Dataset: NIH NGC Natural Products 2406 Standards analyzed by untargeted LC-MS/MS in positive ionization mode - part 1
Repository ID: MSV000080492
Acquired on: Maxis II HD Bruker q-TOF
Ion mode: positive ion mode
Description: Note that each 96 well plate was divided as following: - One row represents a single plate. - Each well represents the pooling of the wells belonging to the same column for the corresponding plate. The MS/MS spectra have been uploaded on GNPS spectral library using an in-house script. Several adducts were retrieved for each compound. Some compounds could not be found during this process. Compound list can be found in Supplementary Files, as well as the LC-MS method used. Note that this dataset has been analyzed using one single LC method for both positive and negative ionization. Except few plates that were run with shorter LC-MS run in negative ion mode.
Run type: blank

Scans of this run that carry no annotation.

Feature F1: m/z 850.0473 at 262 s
808.001 10000
809.005 1882
850.045 1322
675.984 854
245.935 416

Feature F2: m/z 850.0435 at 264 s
807.998 10000
809.001 1912
675.980 1652
850.049 1338
245.936 809
695.986 477

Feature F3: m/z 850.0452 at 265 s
807.999 10000
809.000 1047
850.048 1014
543.962 507
245.937 437
675.975 415

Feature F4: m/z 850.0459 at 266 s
808.000 10000
850.043 1343
809.002 1284
245.938 596
543.965 445

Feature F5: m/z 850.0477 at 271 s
807.999 10000
809.002 1571
850.044 1061
675.966 455
299.926 402

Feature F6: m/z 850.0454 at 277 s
808.000 10000
809.002 1173
850.050 1068
675.977 824
807.914 482
245.937 412

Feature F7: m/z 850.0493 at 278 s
808.000 10000
808.996 1229
850.052 1121
675.981 730
245.938 472
563.964 418

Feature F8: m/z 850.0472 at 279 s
807.997 10000
809.003 1433
850.049 1145
175.990 416
675.980 410

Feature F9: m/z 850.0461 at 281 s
808.000 10000
808.993 1539
850.036 1082
675.974 663
431.947 517
254.967 495

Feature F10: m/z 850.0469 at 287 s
808.000 10000
850.045 1295
809.007 1246
675.982 598
543.960 552
175.987 506

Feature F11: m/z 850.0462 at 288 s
807.996 10000
809.005 1584
850.049 1289
675.976 913
245.936 626
693.991 587

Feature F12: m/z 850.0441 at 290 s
808.001 10000
809.001 1370
675.976 1130
850.044 1130
299.928 544
245.939 487

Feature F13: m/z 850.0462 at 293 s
808.001 10000
809.002 1729
675.980 1379
850.034 744
245.935 587
317.929 431

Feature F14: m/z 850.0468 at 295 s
808.002 10000
809.000 1433
675.978 1000
850.050 700
299.925 469
234.969 453

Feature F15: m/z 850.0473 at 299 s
808.000 10000
850.051 1322
809.004 1281
675.978 827
245.933 599
175.987 552
319.934 479
451.951 412

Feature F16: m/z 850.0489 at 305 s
808.001 10000
809.002 1577
850.051 1050
675.978 816
563.956 646
543.967 405

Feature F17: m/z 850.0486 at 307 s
808.000 10000
809.000 1438
850.040 1121
675.980 457
245.934 403

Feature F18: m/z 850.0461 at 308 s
808.000 10000
809.008 1584
675.973 1282
850.050 714
245.939 579
175.989 484

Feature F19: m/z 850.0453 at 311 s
808.001 10000
809.001 1394
850.053 1190
675.973 761

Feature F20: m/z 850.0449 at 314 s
808.000 10000
808.999 1510
850.045 1218
675.979 419

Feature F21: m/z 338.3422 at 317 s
303.302 10000
83.086 7418
163.151 6782
321.316 4234
79.056 4138
111.076 4138
93.070 4107
170.154 3836
142.122 3326
170.194 3169

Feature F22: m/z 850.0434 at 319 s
807.997 10000
850.050 1632
809.004 1525
675.980 858
248.917 520
807.883 423

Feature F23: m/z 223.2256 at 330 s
150.136 10000
107.086 3293
121.103 2778
149.128 2340
206.199 1855
105.043 1759
93.070 1414
108.088 957
120.132 922
81.070 806

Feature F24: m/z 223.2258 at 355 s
150.135 10000
122.105 5054
206.198 2605
91.057 2496
223.227 2413
105.047 2128
107.084 1909
79.055 1895
149.131 1837
120.090 1500

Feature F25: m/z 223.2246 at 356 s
150.136 10000
206.201 4158
81.070 3723
108.089 3503
91.055 3186
93.071 2437
223.221 1305
121.092 1292
135.116 1249
95.088 1165

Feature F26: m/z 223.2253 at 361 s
150.137 10000
93.070 2355
107.086 2344
206.199 2222
80.057 1890
81.067 1440
97.011 1185
135.114 945
124.117 858
92.058 819

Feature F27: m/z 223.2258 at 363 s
150.135 10000
121.104 2776
107.087 2771
206.196 2356
94.072 1663
79.055 1479
109.101 1470
92.058 1335
93.070 1230
122.107 930

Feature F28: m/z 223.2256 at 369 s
150.137 10000
107.089 4536
93.070 4426
149.133 3645
94.076 2512
91.055 2280
110.108 2240
106.072 2220
121.107 2003
108.091 1261

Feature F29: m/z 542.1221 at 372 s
542.121 10000
302.059 56

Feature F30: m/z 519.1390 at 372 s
299.061 10000
167.056 5894
149.044 3181
415.036 2605
91.058 2534
344.975 2257
300.061 2002
283.028 1942
359.025 1597
225.043 1508

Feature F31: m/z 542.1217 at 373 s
542.121 10000
169.051 193
283.055 116
286.036 114
303.072 113
525.142 107
91.057 101
300.793 96
167.049 94
420.019 93

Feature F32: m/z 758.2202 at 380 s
299.060 10000
167.055 8076
359.030 5693
239.095 5063
503.107 4871
225.042 4441
91.057 4031
355.070 3616
149.046 2678
415.041 2490

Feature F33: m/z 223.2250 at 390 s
150.137 10000
149.132 3911
206.196 3691
92.058 2014
108.086 1860
94.073 1820
121.101 1727
91.053 1570
79.055 1501
93.070 1158

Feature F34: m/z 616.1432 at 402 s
616.142 10000
359.073 884
287.012 858
358.068 709
360.064 698
357.060 550
242.090 487
169.052 473
241.095 469
300.058 377

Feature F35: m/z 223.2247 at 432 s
150.136 10000
122.100 2245
106.052 1641
107.086 1599
93.071 1536
206.195 1456
149.129 1343
108.088 1301
109.103 1238
91.056 1179

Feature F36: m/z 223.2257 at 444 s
150.137 10000
94.072 2159
149.134 2030
92.055 1746
91.057 1569
93.070 1564
205.200 1492
108.089 1467
121.104 997
136.120 925

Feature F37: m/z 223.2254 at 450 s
150.135 10000
149.137 3799
79.053 2961
93.066 2388
108.088 2372
94.074 2351
81.074 2111
110.111 2001
107.085 1912
206.196 1593

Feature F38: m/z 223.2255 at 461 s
150.137 10000
149.132 7144
206.199 4495
91.055 3823
124.122 3489
93.070 2201
108.093 1912
107.083 1726
107.853 1567
80.057 1545

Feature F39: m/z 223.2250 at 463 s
150.136 10000
206.199 2625
91.054 2161
149.131 1620
81.070 1615
93.955 1240
107.087 1176
79.056 949
106.075 787
105.042 743

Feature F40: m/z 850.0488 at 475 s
808.004 10000
809.001 1671
675.973 1035
850.057 707
543.969 516
431.948 418

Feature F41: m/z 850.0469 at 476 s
808.003 10000
809.008 1360
850.057 1304
675.990 842
451.951 535
245.937 510
655.973 431

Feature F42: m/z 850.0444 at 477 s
808.002 10000
808.999 1263
675.987 790
563.963 543
451.944 418

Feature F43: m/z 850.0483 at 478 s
808.000 10000
809.000 1434
675.977 995
563.967 737
245.935 681

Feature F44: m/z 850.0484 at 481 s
807.994 10000
809.001 2002
850.039 1083
675.977 640
543.953 483
245.932 476
655.981 462
583.972 421
